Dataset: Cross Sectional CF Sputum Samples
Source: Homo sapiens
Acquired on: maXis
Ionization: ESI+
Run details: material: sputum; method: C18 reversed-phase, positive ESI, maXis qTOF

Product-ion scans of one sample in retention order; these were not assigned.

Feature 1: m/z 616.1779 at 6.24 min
139.1199=16
282.2824=79
283.0206=16
283.2822=30
318.2982=15
322.2650=15
337.2749=38
338.2736=25
339.2782=18
339.3477=15
445.2290=23
510.2048=15
557.1696=53
616.1776=100

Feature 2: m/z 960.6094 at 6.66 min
184.0737=22
216.0636=11
339.2895=100
340.2924=31
341.2869=7
440.3214=5
480.3107=42
481.3122=15
496.3408=5
518.3236=8
522.3557=34
523.3611=14
524.3602=6
544.3446=5

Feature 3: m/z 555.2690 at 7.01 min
104.1037=21
129.1031=13
146.9863=13
171.2038=14
175.1172=15
184.0708=26
198.9721=100
353.3061=17
377.1193=14
462.9957=16
463.2211=52
463.2756=15
466.2351=15
555.2703=43

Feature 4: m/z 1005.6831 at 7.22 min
184.0728=27
341.3057=39
342.3111=10
343.3034=6
421.2675=6
464.3141=39
465.3143=14
482.3268=94
483.3281=18
524.3713=100
525.3763=33
526.2918=31
526.3816=9
527.2947=13

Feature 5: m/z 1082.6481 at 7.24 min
98.9860=9
216.0623=11
286.1592=10
341.3079=22
464.3119=41
482.3234=100
483.3264=30
484.3162=14
504.3065=13
505.3160=18
508.3307=9
524.3618=10
782.5672=20
783.5710=18

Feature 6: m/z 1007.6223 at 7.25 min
184.0715=34
341.3079=40
342.3125=18
464.3142=44
465.3219=16
482.3252=100
483.3295=17
508.3022=16
524.3716=74
525.3713=31
526.2880=45
526.3511=14
527.2975=30
665.2677=14

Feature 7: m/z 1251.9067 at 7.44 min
184.0712=11
204.0811=5
466.3302=7
488.3193=7
589.5020=5
601.0403=5
623.3255=5
782.5717=22
783.5710=13
786.6006=100
786.7210=6
787.6049=34
788.6089=13
808.5684=7

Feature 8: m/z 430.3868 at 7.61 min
91.0526=11
95.0845=15
150.1269=15
153.8052=11
257.7613=14
311.2444=10
311.2914=100
311.7145=10
312.2968=94
313.3065=10
326.3390=10
331.2015=10
339.2232=10
383.1960=15

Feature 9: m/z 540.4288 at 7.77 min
88.0787=9
109.0409=9
169.0836=25
173.0139=11
184.0694=12
189.1158=9
194.9998=10
252.1248=10
269.0473=10
270.2766=100
271.2813=16
297.1720=17
497.3007=10
540.4296=30

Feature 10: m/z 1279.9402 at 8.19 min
184.0720=41
186.0663=8
780.7054=8
782.5602=31
783.5686=35
783.6296=9
784.6067=9
785.5598=8
786.5983=100
787.6014=66
787.7591=10
788.6117=19
789.6084=17
807.4643=8

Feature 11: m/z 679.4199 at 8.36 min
133.0860=4
184.0705=14
207.2110=4
267.1191=6
268.1233=4
323.2190=5
324.1886=8
338.2906=4
472.2390=4
490.2740=4
495.4061=4
528.2880=4
626.5602=4
679.4210=100

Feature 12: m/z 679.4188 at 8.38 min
132.1017=7
160.0883=6
177.1245=6
184.0701=17
219.1713=8
302.3759=6
325.2115=12
343.1230=6
372.1552=6
478.3457=7
495.4215=7
529.3041=11
677.4021=10
679.4192=100
